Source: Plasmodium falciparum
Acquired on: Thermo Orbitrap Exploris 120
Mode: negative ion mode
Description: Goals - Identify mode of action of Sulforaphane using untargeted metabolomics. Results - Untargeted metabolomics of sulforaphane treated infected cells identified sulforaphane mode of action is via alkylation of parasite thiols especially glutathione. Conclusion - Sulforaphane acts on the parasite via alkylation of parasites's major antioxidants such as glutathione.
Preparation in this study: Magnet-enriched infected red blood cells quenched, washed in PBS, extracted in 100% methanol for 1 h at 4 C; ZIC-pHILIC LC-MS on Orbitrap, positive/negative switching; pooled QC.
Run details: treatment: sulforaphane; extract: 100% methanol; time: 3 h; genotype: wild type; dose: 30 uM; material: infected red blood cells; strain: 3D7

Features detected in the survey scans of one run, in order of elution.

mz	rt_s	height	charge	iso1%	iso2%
281.240	179	2.2e5	-	-	-
317.212	179	2.1e5	-	-	-
523.287	179	1.9e5	-	-	-
758.572	179	1.8e5	-	-	-
856.571	179	1.4e5	-	-	-
818.595	179	1.3e5	-	-	-
211.134	179	9.3e4	-	-	-
236.096	179	7.7e4	-	-	-
872.602	180	4.5e5	-	-	-
821.534	180	2.3e5	-	-	-
187.134	180	1.7e5	-	-	-
639.558	180	1.3e5	-	-	-
827.593	180	1.3e5	-	-	-
726.545	180	9.0e4	-	-	-
801.577	181	6.3e5	1	47	-
94.066	181	2.1e5	-	-	-
206.163	181	1.3e5	-	-	-
681.531	181	1.2e5	-	-	-
215.165	181	1.1e5	-	-	-
828.575	181	8.6e4	-	-	-
689.537	182	1.1e5	-	-	-
76.970	182	8.7e4	-	-	-
723.517	183	3.3e5	-	-	-
233.155	183	1.3e5	-	-	-
539.524	183	1.2e5	-	-	-
858.587	183	7.5e4	-	-	-
205.160	184	7.6e5	-	-	-
255.226	184	1.2e5	-	-	-
84.841	184	1.1e5	-	-	-
94.178	184	9.3e4	-	-	-
82.281	184	7.4e4	-	-	-
207.139	184	7.3e4	-	-	-
283.256	185	2.6e5	-	-	-
616.472	185	2.1e5	-	-	-
722.514	186	7.1e5	-	-	-
835.590	186	5.9e5	-	-	-
674.485	186	3.6e5	-	-	-
689.496	186	2.1e5	-	-	-
746.562	186	1.3e5	-	-	-
731.544	186	1.0e5	-	-	-
199.134	186	1.0e5	-	-	-
85.029	186	7.8e4	-	-	-
94.290	186	2.0e5	-	-	-
612.529	186	1.8e5	-	-	-
79.391	186	1.6e5	-	-	-
88.285	186	1.4e5	-	-	-
651.521	186	1.1e5	-	-	-
241.145	186	1.0e5	-	-	-
177.092	186	1.0e5	-	-	-
337.331	186	1.0e5	-	-	-
597.387	186	7.9e4	-	-	-
791.565	186	7.9e4	-	-	-
582.342	187	2.0e5	-	-	-
820.622	187	1.9e5	1	46	-
724.526	187	1.2e5	-	-	-
191.108	187	8.1e4	-	-	-
570.378	187	8.0e4	-	-	-
144.111	188	2.6e5	-	-	-
836.593	188	1.4e5	-	-	-
343.170	188	1.2e5	-	-	-
213.150	188	1.1e5	-	-	-
734.507	188	8.0e4	-	-	-
256.192	188	7.5e4	-	-	-
480.310	189	2.1e5	-	-	-
726.545	189	8.3e4	-	-	-
157.087	189	7.9e4	-	-	-
703.512	190	1.7e5	-	-	-
829.608	190	1.5e5	-	-	-
793.561	190	1.4e5	-	-	-
185.118	190	1.4e5	-	-	-
726.509	190	1.2e5	-	-	-
94.402	190	9.1e4	-	-	-
464.991	190	8.9e4	-	-	-
583.345	190	8.0e4	-	-	-
488.360	190	7.9e4	-	-	-
257.155	191	2.0e5	-	-	-
439.256	191	1.6e5	-	-	-
226.181	191	1.5e5	-	-	-
79.726	191	7.8e4	-	-	-
846.641	191	7.6e4	-	-	-
299.259	191	7.6e4	-	-	-
509.477	191	6.8e4	-	-	-
478.294	192	1.7e5	-	-	-
648.621	192	1.1e5	-	-	-
724.499	192	8.2e4	-	-	-
712.524	192	7.2e4	-	-	-
79.615	193	2.4e5	-	-	-
557.329	193	1.6e5	-	-	-
647.466	193	8.1e4	-	-	-
642.584	193	6.7e4	-	-	-
542.347	194	1.4e5	-	-	-
96.009	194	1.2e5	-	-	-
750.508	194	1.1e5	-	-	-
568.362	194	8.0e4	-	-	-
584.357	195	4.0e5	-	-	-
851.612	195	1.8e5	-	-	-
453.282	195	1.1e5	-	-	-
255.242	195	9.9e4	-	-	-
189.132	195	8.6e4	-	-	-
785.582	195	6.6e4	-	-	-
556.326	196	5.0e5	-	-	-
164.072	196	1.4e5	-	-	-
284.114	196	1.2e5	-	-	-
341.114	196	9.1e4	-	-	-
343.130	196	8.0e4	-	-	-
313.079	196	7.2e4	-	-	-
1012.767	196	7.2e4	-	-	-
224.093	197	4.8e5	-	-	-
791.592	197	2.4e5	1	42	-
141.092	197	2.2e5	-	-	-
540.331	197	2.0e5	-	-	-
182.009	197	1.3e5	-	-	-
406.184	197	1.2e5	-	-	-
281.258	197	1.1e5	-	-	-
756.555	197	9.8e4	-	-	-
759.501	197	8.0e4	-	-	-
143.035	197	7.8e4	-	-	-
452.278	197	4.1e5	-	-	-
155.108	197	2.1e5	-	-	-
526.315	197	1.8e5	-	-	-
793.608	197	1.1e5	-	-	-
302.270	197	9.3e4	-	-	-
82.505	197	9.2e4	-	-	-
130.087	197	7.9e4	-	-	-
495.323	197	7.1e4	-	-	-
448.307	198	2.1e5	-	-	-
163.076	198	1.6e5	-	-	-
391.285	198	1.5e5	-	-	-
114.936	199	3.7e5	-	-	-
585.361	199	1.6e5	-	-	-
192.067	199	1.1e5	-	-	-
779.580	199	6.9e4	-	-	-
137.027	200	2.4e5	-	-	-
271.166	200	1.8e5	-	-	-
331.130	200	1.4e5	-	-	-
820.530	200	1.1e5	-	-	-
955.689	200	9.2e4	-	-	-
969.705	200	7.1e4	-	-	-
255.114	201	3.9e5	-	-	-
171.103	202	7.3e5	-	-	-
75.278	202	1.9e5	-	-	-
268.083	202	1.6e5	-	-	-
590.331	202	1.6e5	-	-	-
159.103	202	1.1e5	-	-	-
82.167	202	9.2e4	-	-	-
228.160	203	7.2e5	-	-	-
187.097	203	3.0e5	-	-	-
199.097	203	2.6e5	-	-	-
213.113	203	2.1e5	-	-	-
201.113	203	1.9e5	-	-	-
183.103	203	1.6e5	-	-	-
648.337	203	1.6e5	-	-	-
127.076	203	9.8e4	-	-	-
173.082	203	8.5e4	-	-	-
169.087	203	8.1e4	-	-	-
371.066	203	7.4e4	-	-	-
239.092	203	7.2e4	-	-	-
454.231	204	7.3e5	-	-	-
757.552	204	6.4e5	1	39	-
189.113	204	6.2e5	-	-	-
316.657	204	5.9e5	-	-	-
744.539	204	5.7e5	-	-	-
468.247	204	5.5e5	-	-	-
407.280	204	5.3e5	-	-	-
391.209	204	5.3e5	-	-	-
431.251	204	4.7e5	-	-	-
254.103	204	4.4e5	-	-	-
413.240	204	3.9e5	-	-	-
464.302	204	3.7e5	-	-	-
287.150	204	3.6e5	-	-	-
408.225	204	3.5e5	-	-	-
229.156	204	3.4e5	-	-	-
241.144	204	3.4e5	-	-	-
625.321	204	3.3e5	-	-	-
525.236	204	3.3e5	-	-	-
240.088	204	3.0e5	-	-	-
564.315	204	2.7e5	-	-	-
173.118	204	2.6e5	-	-	-
243.160	204	2.5e5	-	-	-
134.061	204	2.1e5	-	-	-
157.087	204	2.0e5	-	-	-
547.317	204	1.9e5	-	-	-
257.176	204	1.7e5	-	-	-
317.114	204	1.7e5	-	-	-
227.092	204	1.6e5	-	-	-
159.066	204	1.6e5	-	-	-
259.119	204	1.6e5	-	-	-
215.092	204	1.6e5	-	-	-
243.124	204	1.6e5	-	-	-
171.066	204	1.5e5	-	-	-
273.134	204	1.5e5	-	-	-
257.151	204	1.5e5	-	-	-
203.129	204	1.4e5	-	-	-
257.139	204	1.2e5	-	-	-
180.067	204	1.2e5	-	-	-
211.098	204	1.1e5	-	-	-
213.077	204	1.1e5	-	-	-
301.166	204	1.0e5	-	-	-
241.108	204	8.8e4	-	-	-
196.061	204	8.6e4	-	-	-
93.020	204	7.8e4	-	-	-
143.035	204	7.2e4	-	-	-
688.332	205	3.6e5	-	-	-
547.733	205	2.8e5	-	-	-
229.144	205	2.1e5	-	-	-
227.129	205	1.8e5	-	-	-
440.252	205	1.7e5	-	-	-
639.344	205	1.5e5	-	-	-
438.236	205	1.2e5	-	-	-
143.071	205	1.2e5	-	-	-
201.077	205	1.2e5	-	-	-
210.077	205	1.2e5	-	-	-
285.134	205	1.1e5	-	-	-
215.129	205	9.0e4	-	-	-
712.525	205	6.8e4	-	-	-
695.508	206	2.8e5	1	42	-
417.199	206	1.3e5	-	-	-
157.051	206	1.3e5	-	-	-
170.082	206	1.2e5	-	-	-
169.098	206	1.8e5	-	-	-
522.489	207	6.6e4	-	-	-
91.398	208	7.3e4	-	-	-
93.020	208	6.9e4	-	-	-
798.538	209	1.4e5	-	-	-
711.521	209	9.1e4	-	-	-
165.019	209	6.9e4	-	-	-
98.025	210	1.2e5	-	-	-
310.130	210	1.1e5	-	-	-
255.241	210	7.9e4	-	-	-
733.503	210	7.4e4	-	-	-
164.035	211	1.3e5	-	-	-
672.470	211	8.2e4	-	-	-
883.534	211	7.3e4	-	-	-
143.916	212	1.3e5	-	-	-
134.895	212	8.5e4	-	-	-
724.528	212	7.8e4	-	-	-
695.466	212	7.0e4	-	-	-
281.239	213	1.0e5	-	-	-
85.029	213	9.3e4	-	-	-
93.020	213	6.8e4	-	-	-
267.114	214	1.0e5	-	-	-
255.241	214	7.2e4	-	-	-
562.521	215	8.5e4	-	-	-
306.076	216	1.3e5	-	-	-
190.054	217	1.9e5	-	-	-
201.124	217	1.3e5	-	-	-
102.056	217	1.2e5	-	-	-
609.510	217	8.9e4	-	-	-
566.552	217	1.0e5	1	43	-
116.072	217	8.0e4	-	-	-
675.488	217	7.7e4	-	-	-
101.061	218	1.5e5	-	-	-
330.252	218	8.1e4	-	-	-
136.040	219	1.9e5	-	-	-
311.238	220	8.1e4	-	-	-
93.020	221	7.7e4	-	-	-
609.474	221	7.1e4	-	-	-
802.560	222	7.3e4	-	-	-
74.025	223	1.0e5	-	-	-
633.510	223	7.7e4	-	-	-
636.529	223	6.6e4	-	-	-
281.259	224	9.8e4	-	-	-
255.242	224	8.6e4	-	-	-
187.007	225	2.9e5	-	-	-
281.240	225	1.3e5	-	-	-
756.555	226	7.1e4	-	-	-
122.025	226	6.6e4	-	-	-
93.001	227	7.6e4	-	-	-
281.239	231	1.2e5	-	-	-
283.256	233	2.1e5	-	-	-
125.899	233	8.6e4	-	-	-
161.045	234	1.2e5	-	-	-
93.020	234	8.1e4	-	-	-
281.240	235	1.2e5	-	-	-
255.242	235	7.3e4	-	-	-
128.035	236	1.2e5	-	-	-
417.199	236	8.3e4	-	-	-
647.466	236	7.5e4	-	-	-
125.900	237	1.2e5	-	-	-
806.591	237	6.9e4	-	-	-
94.981	239	7.0e5	-	-	-
681.531	239	1.1e5	-	-	-
726.545	239	1.0e5	-	-	-
469.340	242	1.2e5	-	-	-
113.024	242	6.9e4	-	-	-
618.583	243	2.6e5	-	-	-
132.868	244	1.1e5	-	-	-
103.040	244	8.6e4	-	-	-
115.040	246	1.2e5	-	-	-
1007.732	246	9.0e4	-	-	-
820.622	248	8.8e4	-	-	-
93.020	248	6.9e4	-	-	-
101.024	248	1.3e5	-	-	-
353.049	248	1.3e5	-	-	-
759.574	249	6.8e4	-	-	-
96.970	251	1.1e5	-	-	-
648.621	252	1.3e5	-	-	-
79.726	252	8.1e4	-	-	-
633.602	252	6.8e4	-	-	-
792.557	253	3.0e5	1	52	-
94.290	253	2.3e5	-	-	-
639.511	253	1.3e5	-	-	-
130.087	253	7.8e4	-	-	-
689.537	253	7.2e4	-	-	-
701.533	253	7.2e4	-	-	-
88.040	254	1.2e5	-	-	-
281.240	254	1.2e5	-	-	-
93.020	254	6.7e4	-	-	-
1010.751	255	1.1e5	-	-	-
769.559	256	1.2e5	1	46	-
138.056	256	1.0e5	-	-	-
94.402	257	1.1e5	-	-	-
82.505	257	8.5e4	-	-	-
217.119	257	8.2e4	-	-	-
1035.762	257	7.9e4	-	-	-
640.561	258	6.7e4	-	-	-
700.529	259	1.6e5	-	-	-
619.587	259	1.3e5	-	-	-
651.521	259	9.5e4	-	-	-
93.020	259	8.9e4	-	-	-
727.529	260	6.6e4	-	-	-
91.176	263	4.5e5	-	-	-
730.540	264	2.3e5	1	58	-
73.029	265	1.3e5	-	-	-
985.747	265	7.6e4	-	-	-
665.538	266	5.6e5	-	-	-
768.555	266	2.4e5	-	-	-
295.264	266	7.7e4	-	-	-
71.847	266	7.2e4	-	-	-
778.578	267	2.2e5	-	-	-
1009.748	268	1.7e5	-	-	-
829.608	269	1.1e5	-	-	-
667.543	269	7.6e4	-	-	-
639.558	269	1.2e5	-	-	-
283.256	270	1.8e5	-	-	-
779.580	271	1.1e5	-	-	-
632.599	271	1.0e5	-	-	-
620.600	272	9.1e4	-	-	-
1013.772	272	7.6e4	-	-	-
94.290	273	2.1e5	-	-	-
1037.779	273	7.1e4	1	74	-
666.540	275	2.6e5	-	-	-
809.575	275	6.9e4	-	-	-
281.259	277	6.7e4	-	-	-
1011.763	278	2.8e5	-	-	-
746.562	280	1.7e5	1	24	-
283.256	280	1.6e5	-	-	-
648.631	280	1.2e5	-	-	-
983.732	281	9.6e4	-	-	-
91.176	282	3.4e5	-	-	-
632.635	284	1.1e5	-	-	-
93.020	285	7.1e4	-	-	-
1012.767	289	1.6e5	-	-	-
75.007	290	1.8e5	-	-	-
649.634	292	7.9e4	-	-	-
283.256	293	1.5e5	-	-	-
415.183	293	9.1e4	-	-	-
876.634	293	7.0e4	-	-	-
283.256	300	1.4e5	-	-	-
93.020	300	7.3e4	-	-	-
848.656	301	1.2e5	-	-	-
75.010	304	2.4e5	-	-	-
728.560	304	1.0e5	-	-	-
98.949	304	8.0e4	-	-	-
641.573	305	2.2e5	-	-	-
862.618	307	2.2e5	-	-	-
77.013	311	2.2e5	-	-	-
240.059	313	7.5e4	-	-	-
255.224	313	6.7e4	-	-	-
765.572	313	7.2e4	-	-	-
863.621	314	1.1e5	-	-	-
283.256	315	1.2e5	-	-	-
774.540	317	1.2e5	-	-	-
642.576	319	1.1e5	-	-	-
75.010	320	6.6e5	-	-	-
103.999	320	8.9e4	-	-	-
114.936	327	6.5e5	-	-	-
780.483	327	7.4e4	-	-	-
75.010	328	2.6e5	-	-	-
832.513	330	7.0e4	-	-	-
108.996	331	1.4e5	-	-	-
121.041	332	7.6e4	-	-	-
277.175	332	7.1e4	-	-	-
165.041	333	3.3e5	-	-	-
125.900	333	1.6e5	-	-	-
313.078	334	1.7e5	-	-	-
806.499	334	1.0e5	-	-	-
130.931	335	5.5e5	-	-	-
214.833	335	9.3e4	-	-	-
293.206	335	8.3e4	-	-	-
295.182	336	1.4e5	-	-	-
212.835	336	6.7e4	-	-	-
404.761	337	1.6e5	-	-	-
314.140	337	6.6e4	-	-	-
319.231	338	3.4e5	-	-	-
75.007	338	1.6e5	-	-	-
371.066	338	7.6e4	-	-	-
133.087	339	4.1e5	-	-	-
954.861	339	6.7e4	-	-	-
481.332	340	6.7e4	-	-	-
